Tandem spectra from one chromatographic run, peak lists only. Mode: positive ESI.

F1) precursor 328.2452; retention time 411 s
MZ | Relative
134.054 | 100
201.061 | 97
201.122 | 63
175.081 | 63
219.133 | 63
147.111 | 58
201.159 | 53
175.142 | 49
137.091 | 49
183.112 | 45
133.094 | 44
145.096 | 43
164.866 | 41
139.070 | 39

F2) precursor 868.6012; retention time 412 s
MZ | Relative
341.242 | 100
494.360 | 76
307.236 | 57
342.245 | 21
495.361 | 18
323.230 | 14
308.238 | 11
324.213 | 11
171.144 | 11
324.261 | 8
324.235 | 7
476.349 | 7
306.253 | 5
496.362 | 5

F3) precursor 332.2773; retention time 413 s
MZ | Relative
226.213 | 100
155.101 | 62
133.095 | 47
277.215 | 42
184.908 | 35
151.107 | 32
271.166 | 32
157.097 | 30
211.107 | 30
179.139 | 30
207.113 | 29
163.106 | 29
249.829 | 28
241.120 | 28

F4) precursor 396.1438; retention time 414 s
MZ | Relative
364.117 | 100
310.156 | 66
365.120 | 62
393.297 | 47
311.164 | 40
394.218 | 38
313.165 | 26
141.954 | 24
379.210 | 23
266.167 | 22
393.183 | 21
359.182 | 19
184.013 | 18
172.130 | 18

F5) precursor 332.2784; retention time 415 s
MZ | Relative
226.213 | 100
155.101 | 46
135.111 | 37
169.118 | 36
121.096 | 36
159.112 | 35
149.128 | 32
261.219 | 31
183.133 | 29
133.096 | 29
173.127 | 28
233.222 | 26
167.101 | 23
167.138 | 20

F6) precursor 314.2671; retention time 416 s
MZ | Relative
212.197 | 100
135.111 | 81
256.260 | 70
121.059 | 64
147.112 | 62
133.095 | 54
226.212 | 51
155.101 | 50
235.165 | 50
154.998 | 49
213.201 | 46
175.143 | 40
167.101 | 39
227.085 | 39

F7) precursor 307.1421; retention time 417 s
MZ | Relative
121.096 | 100
173.127 | 95
303.277 | 78
163.069 | 77
161.091 | 73
194.110 | 70
199.144 | 70
246.217 | 65
203.082 | 63
245.188 | 58
291.193 | 58
133.058 | 53
177.051 | 53
169.096 | 50

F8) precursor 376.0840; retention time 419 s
MZ | Relative
233.150 | 100
188.065 | 67
170.055 | 66
159.113 | 62
133.060 | 59
191.139 | 55
265.176 | 50
215.139 | 45
173.128 | 42
143.079 | 37
213.018 | 36
187.143 | 33
177.086 | 32
295.192 | 31

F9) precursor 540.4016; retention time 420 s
MZ | Relative
199.176 | 100
171.144 | 74
182.149 | 68
154.118 | 36
336.252 | 31
351.263 | 29
200.179 | 29
353.279 | 28
325.248 | 27
333.254 | 26
183.152 | 12
172.149 | 12
341.241 | 10
199.139 | 10

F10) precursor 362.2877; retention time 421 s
MZ | Relative
256.223 | 100
238.214 | 77
281.152 | 71
185.127 | 52
280.150 | 50
239.138 | 46
213.087 | 44
195.113 | 43
225.125 | 41
226.049 | 40
241.962 | 39
155.103 | 36
313.170 | 36
193.118 | 34

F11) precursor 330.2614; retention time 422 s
MZ | Relative
119.081 | 100
121.094 | 94
155.101 | 88
149.091 | 81
125.090 | 75
239.142 | 69
281.048 | 67
186.143 | 66
147.112 | 65
269.151 | 59
179.139 | 58
167.912 | 54
241.193 | 53
159.112 | 52

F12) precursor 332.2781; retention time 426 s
MZ | Relative
155.101 | 100
261.220 | 69
121.096 | 52
183.133 | 51
193.962 | 49
135.111 | 49
161.126 | 48
123.112 | 47
243.207 | 44
145.097 | 42
149.090 | 40
242.244 | 36
181.153 | 34
251.233 | 34

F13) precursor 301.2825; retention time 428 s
MZ | Relative
240.229 | 100
204.932 | 23
151.106 | 20
172.858 | 17
241.231 | 16
283.169 | 14
281.155 | 13
132.934 | 13
210.074 | 13
147.111 | 12
171.112 | 11
240.961 | 11
158.924 | 11
145.096 | 10

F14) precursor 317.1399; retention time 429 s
MZ | Relative
219.170 | 100
220.173 | 15
203.139 | 13
145.095 | 8
201.159 | 4

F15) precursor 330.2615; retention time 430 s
MZ | Relative
145.096 | 100
219.170 | 73
201.160 | 63
237.181 | 60
163.107 | 43
149.091 | 34
159.111 | 25
131.080 | 24
135.111 | 21
135.074 | 18
173.129 | 17
121.096 | 16
177.123 | 16
119.080 | 14

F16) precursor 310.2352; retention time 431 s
MZ | Relative
155.101 | 100
159.112 | 98
247.201 | 77
147.112 | 67
149.126 | 64
164.869 | 63
123.075 | 61
145.096 | 58
293.208 | 57
237.876 | 54
159.017 | 52
151.106 | 51
135.075 | 48
181.116 | 48

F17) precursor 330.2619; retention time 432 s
MZ | Relative
328.319 | 100
145.095 | 40
163.107 | 33
149.126 | 28
133.097 | 28
159.111 | 26
131.079 | 26
201.159 | 26
219.171 | 25
179.138 | 24
121.096 | 23
149.091 | 20
161.126 | 17
166.896 | 17

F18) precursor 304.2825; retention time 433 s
MZ | Relative
171.112 | 100
239.140 | 96
256.261 | 86
194.937 | 84
240.228 | 84
172.858 | 74
185.128 | 64
261.076 | 60
204.932 | 58
164.868 | 56
169.095 | 56
158.927 | 56
163.106 | 51
161.127 | 49

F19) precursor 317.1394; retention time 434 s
MZ | Relative
219.170 | 100
279.229 | 63
263.234 | 24
280.261 | 22
261.218 | 21
296.255 | 20
172.128 | 19
220.174 | 18
280.231 | 16
155.102 | 14
276.042 | 13
201.160 | 13
283.133 | 11
251.233 | 9

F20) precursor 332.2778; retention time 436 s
MZ | Relative
227.197 | 100
135.111 | 24
228.200 | 24
132.096 | 18
251.235 | 17
121.095 | 15
149.092 | 15
296.257 | 15
119.081 | 15
137.090 | 14
141.087 | 13
155.101 | 13
243.207 | 11
145.095 | 11

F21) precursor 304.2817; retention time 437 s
MZ | Relative
148.929 | 100
194.937 | 94
240.230 | 85
176.926 | 79
171.113 | 76
200.864 | 71
135.111 | 69
166.940 | 69
213.160 | 69
204.933 | 68
256.259 | 66
172.857 | 65
291.191 | 63
197.127 | 63

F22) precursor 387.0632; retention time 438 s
MZ | Relative
149.018 | 100
219.062 | 77
277.095 | 63
307.107 | 56
199.046 | 46
213.062 | 42
337.216 | 37
282.240 | 30
309.121 | 29
255.084 | 28
297.186 | 25
308.111 | 25
195.097 | 24
159.076 | 24

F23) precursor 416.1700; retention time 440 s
MZ | Relative
284.053 | 100
302.064 | 23
219.061 | 23
251.088 | 22
285.056 | 18
256.058 | 17
153.013 | 15
150.997 | 14
228.062 | 9
134.055 | 9
223.092 | 6
191.066 | 6
252.092 | 5
169.009 | 4

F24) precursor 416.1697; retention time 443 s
MZ | Relative
244.260 | 100
284.053 | 50
251.088 | 16
245.264 | 15
153.013 | 13
285.056 | 11
310.272 | 11
219.061 | 10
223.092 | 10
150.998 | 9
195.098 | 8
256.058 | 7
302.063 | 6
308.292 | 5

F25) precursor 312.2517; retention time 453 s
MZ | Relative
247.202 | 100
147.110 | 90
171.111 | 84
145.096 | 72
133.095 | 69
121.059 | 67
179.138 | 67
275.197 | 58
121.096 | 56
143.081 | 55
131.080 | 55
161.126 | 49
293.209 | 48
119.080 | 47

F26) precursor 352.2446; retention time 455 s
MZ | Relative
311.311 | 100
329.322 | 96
352.245 | 37
330.325 | 28
312.313 | 22
350.229 | 15
236.123 | 9
309.296 | 7
292.223 | 7
275.198 | 7
241.231 | 6
185.168 | 5
293.211 | 5
331.323 | 5

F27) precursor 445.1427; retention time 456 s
MZ | Relative
291.110 | 100
293.125 | 48
292.114 | 25
340.319 | 18
363.197 | 16
294.127 | 15
184.013 | 14
258.038 | 13
199.083 | 12
155.982 | 12
185.066 | 11
227.058 | 11
149.935 | 11
310.152 | 10

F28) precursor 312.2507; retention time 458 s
MZ | Relative
165.122 | 100
277.214 | 45
147.111 | 28
133.096 | 19
151.107 | 19
149.091 | 19
179.137 | 17
166.126 | 16
295.225 | 12
259.203 | 12
121.097 | 11
249.218 | 11
123.111 | 11
193.155 | 10

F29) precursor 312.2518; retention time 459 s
MZ | Relative
165.122 | 100
277.213 | 49
133.095 | 41
151.107 | 24
149.127 | 20
121.096 | 20
293.208 | 19
247.201 | 18
181.117 | 18
135.111 | 17
147.112 | 17
145.096 | 14
149.090 | 14
295.226 | 13

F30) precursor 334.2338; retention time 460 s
MZ | Relative
227.196 | 100
295.191 | 97
334.234 | 69
183.112 | 55
207.114 | 53
277.835 | 50
193.155 | 44
254.864 | 44
181.863 | 44
220.125 | 44
149.090 | 42
227.140 | 42
211.107 | 41
217.191 | 40

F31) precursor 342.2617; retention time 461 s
MZ | Relative
240.229 | 100
241.233 | 22
133.096 | 8
183.170 | 7
243.205 | 7
155.103 | 7
147.111 | 7
135.112 | 5
163.106 | 5
197.114 | 4
163.070 | 4
121.096 | 4
175.142 | 4
169.117 | 4

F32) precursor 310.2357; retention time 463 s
MZ | Relative
268.261 | 100
165.122 | 52
247.202 | 49
137.091 | 42
133.095 | 37
173.126 | 35
277.214 | 34
275.199 | 30
163.107 | 24
123.075 | 22
179.138 | 21
149.090 | 21
191.101 | 20
155.102 | 19

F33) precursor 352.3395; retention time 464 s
MZ | Relative
254.246 | 100
175.106 | 73
225.160 | 56
167.103 | 55
236.122 | 53
173.127 | 52
180.096 | 52
209.114 | 49
291.190 | 49
276.154 | 47
277.161 | 47
227.195 | 47
272.875 | 46
255.210 | 46

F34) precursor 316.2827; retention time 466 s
MZ | Relative
219.171 | 100
179.139 | 95
147.112 | 66
161.127 | 63
133.095 | 61
159.112 | 59
255.228 | 58
256.261 | 53
123.111 | 50
149.127 | 46
180.142 | 41
135.112 | 41
175.143 | 40
278.217 | 38

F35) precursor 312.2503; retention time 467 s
MZ | Relative
179.138 | 100
195.134 | 35
147.111 | 34
277.214 | 25
133.097 | 21
123.111 | 17
231.208 | 16
161.127 | 15
121.096 | 14
151.107 | 14
165.122 | 13
175.142 | 13
275.198 | 10
259.203 | 10

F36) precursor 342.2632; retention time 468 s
MZ | Relative
240.229 | 100
241.233 | 13
135.111 | 12
149.126 | 9
227.196 | 9
149.092 | 9
121.096 | 8
219.208 | 8
137.091 | 7
133.095 | 7
155.102 | 6
169.117 | 5
243.206 | 5
261.220 | 5

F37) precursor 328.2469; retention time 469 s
MZ | Relative
268.262 | 100
181.154 | 98
121.096 | 73
147.112 | 71
151.106 | 67
135.111 | 66
133.096 | 65
131.079 | 64
215.886 | 61
277.218 | 60
137.091 | 57
141.085 | 55
165.122 | 54
109.097 | 52

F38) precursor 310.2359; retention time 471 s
MZ | Relative
179.137 | 100
149.018 | 83
275.199 | 78
293.208 | 68
151.107 | 63
195.134 | 48
247.203 | 46
277.212 | 44
147.111 | 38
209.113 | 37
155.100 | 35
135.074 | 34
161.127 | 33
123.111 | 30

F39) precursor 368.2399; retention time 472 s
MZ | Relative
206.110 | 100
268.263 | 80
235.114 | 51
151.090 | 47
308.293 | 41
194.112 | 35
252.117 | 33
269.263 | 32
334.234 | 32
207.112 | 30
324.323 | 29
169.996 | 28
287.198 | 27
169.117 | 26

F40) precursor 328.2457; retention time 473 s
MZ | Relative
179.029 | 100
149.091 | 61
135.075 | 59
149.127 | 51
151.107 | 43
161.091 | 42
121.096 | 41
135.111 | 39
167.139 | 37
165.121 | 36
133.096 | 36
185.127 | 35
179.137 | 34
154.117 | 33

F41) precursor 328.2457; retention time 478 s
MZ | Relative
165.122 | 100
149.090 | 22
277.213 | 21
181.117 | 20
153.122 | 18
163.106 | 15
135.112 | 13
147.112 | 12
193.154 | 12
179.139 | 11
174.988 | 11
133.096 | 10
166.126 | 10
123.112 | 10

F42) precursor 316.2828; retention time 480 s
MZ | Relative
255.229 | 100
147.111 | 32
219.172 | 16
133.096 | 16
119.081 | 16
161.127 | 15
256.232 | 14
165.123 | 13
245.223 | 13
155.100 | 12
149.128 | 10
137.091 | 10
167.138 | 10
121.096 | 9

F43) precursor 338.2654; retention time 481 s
MZ | Relative
240.228 | 100
294.147 | 59
338.262 | 51
321.186 | 38
149.090 | 36
219.205 | 35
259.166 | 33
165.086 | 33
135.113 | 31
266.153 | 31
149.128 | 29
257.188 | 28
158.100 | 27
336.249 | 25

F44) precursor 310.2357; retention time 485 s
MZ | Relative
279.229 | 100
277.214 | 74
261.218 | 53
293.209 | 49
295.225 | 35
275.198 | 34
296.256 | 28
278.246 | 21
292.225 | 20
243.207 | 18
294.240 | 17
155.101 | 16
247.202 | 15
179.138 | 14

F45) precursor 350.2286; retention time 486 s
MZ | Relative
206.111 | 100
248.122 | 83
205.117 | 71
350.227 | 57
165.123 | 57
200.864 | 56
249.124 | 56
187.107 | 49
267.174 | 49
348.215 | 48
271.203 | 46
165.088 | 45
290.172 | 45
167.102 | 41

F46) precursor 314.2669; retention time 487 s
MZ | Relative
298.308 | 100
254.282 | 66
123.112 | 51
155.102 | 51
161.128 | 49
133.096 | 47
135.111 | 46
147.111 | 39
255.229 | 34
119.080 | 33
155.138 | 32
149.126 | 28
169.117 | 28
245.223 | 26

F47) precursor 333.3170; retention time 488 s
MZ | Relative
284.292 | 100
285.296 | 19
314.304 | 4
333.318 | 3

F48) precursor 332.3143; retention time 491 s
MZ | Relative
284.292 | 100
285.296 | 17
332.313 | 13
314.302 | 5

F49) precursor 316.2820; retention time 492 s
MZ | Relative
296.293 | 100
255.228 | 59
298.309 | 45
135.112 | 29
219.171 | 27
149.127 | 25
161.127 | 24
121.096 | 23
155.102 | 23
297.297 | 21
133.096 | 17
149.090 | 16
159.111 | 15
137.089 | 15

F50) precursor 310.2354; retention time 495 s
MZ | Relative
296.292 | 100
247.202 | 81
131.079 | 61
293.209 | 57
135.111 | 50
145.095 | 42
137.090 | 37
155.101 | 36
261.218 | 35
119.080 | 34
179.137 | 33
177.123 | 32
169.117 | 31
161.127 | 31

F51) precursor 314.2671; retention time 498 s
MZ | Relative
135.112 | 100
155.102 | 99
121.096 | 74
255.230 | 73
159.015 | 64
179.137 | 63
296.292 | 62
133.096 | 62
149.091 | 60
119.081 | 59
261.220 | 57
147.113 | 53
173.128 | 52
123.110 | 49

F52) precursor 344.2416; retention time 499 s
MZ | Relative
240.228 | 100
121.096 | 34
141.085 | 22
342.372 | 21
155.100 | 19
255.227 | 18
154.118 | 17
170.114 | 17
241.232 | 16
125.090 | 15
169.118 | 12
153.086 | 12
176.923 | 11
243.207 | 11

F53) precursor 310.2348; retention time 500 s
MZ | Relative
159.016 | 100
193.118 | 99
247.202 | 92
151.107 | 81
293.208 | 79
121.097 | 70
275.197 | 69
135.112 | 59
179.140 | 58
163.107 | 55
149.127 | 54
133.094 | 54
161.127 | 49
165.123 | 48

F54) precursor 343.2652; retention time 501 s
MZ | Relative
240.229 | 100
296.292 | 78
155.101 | 63
135.111 | 42
170.112 | 38
147.111 | 36
307.243 | 35
141.086 | 33
165.120 | 32
121.096 | 31
255.230 | 29
145.096 | 28
204.931 | 27
340.356 | 26

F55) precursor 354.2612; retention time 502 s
MZ | Relative
329.321 | 100
311.311 | 82
352.338 | 36
330.325 | 30
292.225 | 27
293.209 | 26
312.314 | 25
352.244 | 17
275.197 | 15
194.111 | 14
310.235 | 12
294.239 | 8
294.212 | 8
172.128 | 7

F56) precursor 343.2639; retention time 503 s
MZ | Relative
296.293 | 100
240.229 | 42
297.297 | 17
139.072 | 14
155.138 | 12
156.097 | 11
138.087 | 11
340.355 | 10
145.096 | 9
135.075 | 9
154.117 | 9
155.103 | 9
147.076 | 8
123.111 | 7

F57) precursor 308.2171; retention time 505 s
MZ | Relative
247.203 | 100
163.107 | 56
181.117 | 42
165.122 | 39
159.016 | 37
275.198 | 28
248.206 | 22
165.086 | 21
177.122 | 17
149.090 | 14
145.096 | 14
131.080 | 14
191.137 | 13
149.018 | 13

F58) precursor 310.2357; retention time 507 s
MZ | Relative
247.202 | 100
159.016 | 64
163.107 | 49
181.118 | 43
165.122 | 42
179.102 | 36
248.205 | 27
275.198 | 23
169.117 | 22
149.091 | 22
145.095 | 19
165.086 | 18
293.208 | 17
121.096 | 16

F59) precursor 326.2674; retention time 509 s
MZ | Relative
133.096 | 100
121.096 | 94
179.138 | 90
153.122 | 86
149.092 | 76
163.107 | 74
161.127 | 70
165.123 | 68
147.112 | 66
131.079 | 53
215.884 | 52
193.155 | 50
135.112 | 49
159.015 | 48

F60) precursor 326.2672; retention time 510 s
MZ | Relative
133.096 | 100
147.111 | 63
165.085 | 63
121.096 | 62
149.090 | 59
156.097 | 57
179.138 | 52
200.124 | 51
161.128 | 47
245.221 | 42
263.235 | 42
139.069 | 37
123.075 | 36
135.074 | 36

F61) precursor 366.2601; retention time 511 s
MZ | Relative
320.255 | 100
324.325 | 54
268.261 | 53
318.239 | 31
194.111 | 30
198.029 | 29
321.259 | 26
220.127 | 20
176.137 | 20
206.111 | 16
262.800 | 16
155.978 | 16
169.097 | 14
209.127 | 14

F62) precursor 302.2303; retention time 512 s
MZ | Relative
300.288 | 100
212.234 | 40
172.857 | 36
189.862 | 24
199.855 | 21
204.932 | 14
200.867 | 14
190.865 | 12
227.862 | 12
194.935 | 11
121.095 | 10
183.113 | 10
201.161 | 9
194.112 | 9

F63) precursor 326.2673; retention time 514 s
MZ | Relative
179.139 | 100
147.111 | 86
165.122 | 81
161.127 | 80
135.111 | 64
137.090 | 62
119.081 | 53
121.095 | 50
247.203 | 50
215.887 | 44
159.112 | 42
193.155 | 41
131.080 | 41
245.223 | 39

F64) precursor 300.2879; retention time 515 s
MZ | Relative
298.345 | 100
300.287 | 54
186.218 | 27
212.232 | 25
189.861 | 23
199.856 | 19
172.857 | 17
128.866 | 16
158.185 | 16
207.872 | 14
135.112 | 12
210.075 | 10
161.128 | 10
213.098 | 9

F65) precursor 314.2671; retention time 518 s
MZ | Relative
248.205 | 100
183.133 | 98
247.202 | 97
159.016 | 64
255.230 | 59
145.095 | 49
135.111 | 46
155.100 | 41
133.095 | 39
165.123 | 39
197.150 | 39
123.111 | 37
121.096 | 35
149.090 | 34

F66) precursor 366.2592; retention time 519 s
MZ | Relative
320.253 | 100
268.262 | 43
194.111 | 39
324.326 | 39
318.238 | 36
321.257 | 17
225.039 | 16
121.060 | 15
319.240 | 14
244.788 | 14
253.994 | 13
366.264 | 13
364.243 | 13
244.153 | 12

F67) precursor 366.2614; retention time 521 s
MZ | Relative
320.255 | 100
321.259 | 18
366.261 | 11
324.326 | 8
268.263 | 7
194.112 | 3

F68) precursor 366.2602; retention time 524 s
MZ | Relative
320.254 | 100
321.258 | 19
324.323 | 12
366.262 | 8
181.045 | 6
194.110 | 6
261.217 | 4
310.307 | 4
135.075 | 4
123.112 | 4
196.971 | 4
325.327 | 3
163.143 | 3

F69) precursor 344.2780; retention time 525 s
MZ | Relative
280.261 | 100
263.234 | 95
245.223 | 62
281.245 | 48
298.272 | 35
264.238 | 18
299.256 | 16
253.249 | 12
246.226 | 12
282.248 | 11
179.175 | 8
179.138 | 7
156.133 | 6
165.159 | 6

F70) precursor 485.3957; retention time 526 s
MZ | Relative
170.113 | 100
277.214 | 88
393.196 | 46
263.234 | 43
279.229 | 43
245.223 | 37
280.261 | 33
320.254 | 31
179.138 | 27
281.245 | 26
278.217 | 26
394.200 | 25
294.241 | 23
352.189 | 22

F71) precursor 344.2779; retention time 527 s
MZ | Relative
245.223 | 100
161.127 | 88
133.096 | 64
263.234 | 62
147.111 | 59
175.143 | 50
123.111 | 38
240.229 | 38
135.111 | 37
163.143 | 32
141.122 | 30
283.260 | 29
155.138 | 29
137.127 | 28

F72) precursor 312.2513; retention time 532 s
MZ | Relative
247.202 | 100
179.139 | 23
248.206 | 19
169.117 | 18
149.091 | 15
135.075 | 14
255.230 | 13
165.122 | 13
119.080 | 13
147.111 | 12
275.198 | 10
124.106 | 10
195.132 | 10
125.090 | 10

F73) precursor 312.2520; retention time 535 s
MZ | Relative
247.202 | 100
149.092 | 29
179.138 | 29
248.206 | 28
159.016 | 27
169.118 | 26
147.112 | 24
165.123 | 23
137.090 | 20
275.199 | 18
155.101 | 18
293.208 | 17
131.080 | 17
135.112 | 16

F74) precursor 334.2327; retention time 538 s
MZ | Relative
240.265 | 100
249.828 | 24
220.126 | 19
277.834 | 17
206.110 | 16
190.869 | 15
109.094 | 14
332.330 | 14
155.101 | 14
254.866 | 14
164.868 | 12
275.141 | 11
159.113 | 11
200.863 | 11

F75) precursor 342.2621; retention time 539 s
MZ | Relative
279.230 | 100
280.261 | 85
263.234 | 73
261.218 | 70
245.223 | 42
243.207 | 30
296.256 | 30
281.245 | 30
280.233 | 26
298.272 | 22
281.263 | 17
278.246 | 17
233.223 | 16
277.213 | 16

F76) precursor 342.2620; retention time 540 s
MZ | Relative
135.111 | 100
261.218 | 70
147.111 | 64
149.127 | 61
283.260 | 51
121.096 | 48
159.111 | 48
163.143 | 47
219.206 | 44
151.106 | 41
240.229 | 39
145.096 | 39
133.095 | 38
139.106 | 36

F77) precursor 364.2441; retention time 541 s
MZ | Relative
324.324 | 100
318.239 | 33
364.244 | 29
320.254 | 18
321.257 | 8
194.111 | 7
196.971 | 7
182.954 | 7
319.242 | 5
225.042 | 3
180.976 | 3
261.218 | 3

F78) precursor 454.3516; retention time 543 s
MZ | Relative
155.101 | 100
452.482 | 81
280.262 | 55
327.041 | 49
172.127 | 46
310.155 | 46
279.231 | 43
226.052 | 42
156.097 | 41
125.090 | 41
245.223 | 40
263.234 | 37
197.042 | 36
170.114 | 35

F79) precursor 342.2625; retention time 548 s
MZ | Relative
240.229 | 100
261.218 | 95
340.356 | 89
135.111 | 87
121.096 | 77
219.207 | 64
245.223 | 61
149.127 | 53
179.139 | 50
163.106 | 49
161.126 | 44
283.262 | 43
159.112 | 42
243.207 | 41

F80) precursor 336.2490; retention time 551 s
MZ | Relative
220.127 | 100
221.130 | 13
234.143 | 6
295.273 | 5
215.886 | 3

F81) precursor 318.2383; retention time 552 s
MZ | Relative
318.239 | 100
255.230 | 81
219.171 | 78
256.233 | 48
215.861 | 36
255.207 | 34
133.096 | 34
298.271 | 33
185.127 | 32
177.122 | 32
135.111 | 32
137.091 | 31
159.076 | 31
225.040 | 30

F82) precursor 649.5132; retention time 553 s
MZ | Relative
336.250 | 100
220.127 | 89
318.239 | 45
337.253 | 18
334.234 | 15
319.242 | 13
221.131 | 11
165.108 | 6
352.243 | 5
151.091 | 5
194.111 | 5
279.229 | 5
180.095 | 4
296.255 | 4

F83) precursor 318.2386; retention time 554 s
MZ | Relative
318.238 | 100
255.228 | 79
219.171 | 54
119.081 | 49
155.102 | 42
121.095 | 40
154.997 | 31
140.982 | 31
158.005 | 30
203.139 | 28
139.106 | 26
155.990 | 25
161.126 | 23
133.096 | 23

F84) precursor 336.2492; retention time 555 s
MZ | Relative
220.127 | 100
295.273 | 23
278.245 | 21
221.131 | 9
277.262 | 8
154.117 | 5
234.142 | 5
296.275 | 4
318.238 | 4
336.251 | 4
261.218 | 4
150.084 | 4
168.135 | 4
135.111 | 3

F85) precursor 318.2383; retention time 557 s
MZ | Relative
318.237 | 100
219.170 | 67
255.232 | 39
203.138 | 35
170.006 | 33
155.104 | 30
116.066 | 29
172.127 | 28
155.990 | 28
177.122 | 22
189.862 | 21
133.925 | 18
165.121 | 18
120.082 | 17

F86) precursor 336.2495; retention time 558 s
MZ | Relative
220.126 | 100
206.111 | 86
295.272 | 21
278.245 | 20
183.133 | 8
221.129 | 8
135.112 | 8
207.114 | 8
165.122 | 7
237.866 | 6
145.094 | 6
297.289 | 6
151.106 | 6
171.115 | 5

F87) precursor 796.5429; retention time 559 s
MZ | Relative
318.238 | 100
277.214 | 70
133.080 | 42
233.186 | 38
296.257 | 26
319.241 | 25
194.112 | 25
177.106 | 24
386.151 | 23
279.229 | 21
485.073 | 18
388.149 | 18
321.239 | 16
353.185 | 16

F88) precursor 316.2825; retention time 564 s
MZ | Relative
255.229 | 100
298.272 | 29
256.233 | 16
299.276 | 6
257.236 | 5
219.170 | 5
254.246 | 5
255.207 | 4
147.111 | 3
155.101 | 3

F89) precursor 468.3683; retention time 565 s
MZ | Relative
282.277 | 100
170.114 | 33
263.234 | 30
245.223 | 23
155.102 | 23
141.953 | 23
283.279 | 22
172.128 | 21
261.219 | 20
280.261 | 20
133.080 | 19
227.197 | 19
318.240 | 18
466.499 | 17

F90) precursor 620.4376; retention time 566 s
MZ | Relative
318.238 | 100
319.242 | 26
322.269 | 13
277.214 | 6
279.231 | 5
320.250 | 4
323.272 | 4
296.256 | 4
336.249 | 3

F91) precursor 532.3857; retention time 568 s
MZ | Relative
277.214 | 100
233.186 | 45
318.238 | 36
165.086 | 26
177.107 | 23
278.216 | 23
209.113 | 19
270.240 | 19
133.080 | 19
242.172 | 18
403.231 | 16
220.127 | 15
234.189 | 9
321.242 | 8

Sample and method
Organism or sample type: Aspergillus fumigatus
Acquired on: impact II
Medium: AF6
Strain: CBS144.89
Study: Aspergillus fumigatus CBS144.89 in different media
Keywords: Aspergillus fumigatus, Aspergillus, Aspergillus nidulans FGSC A4
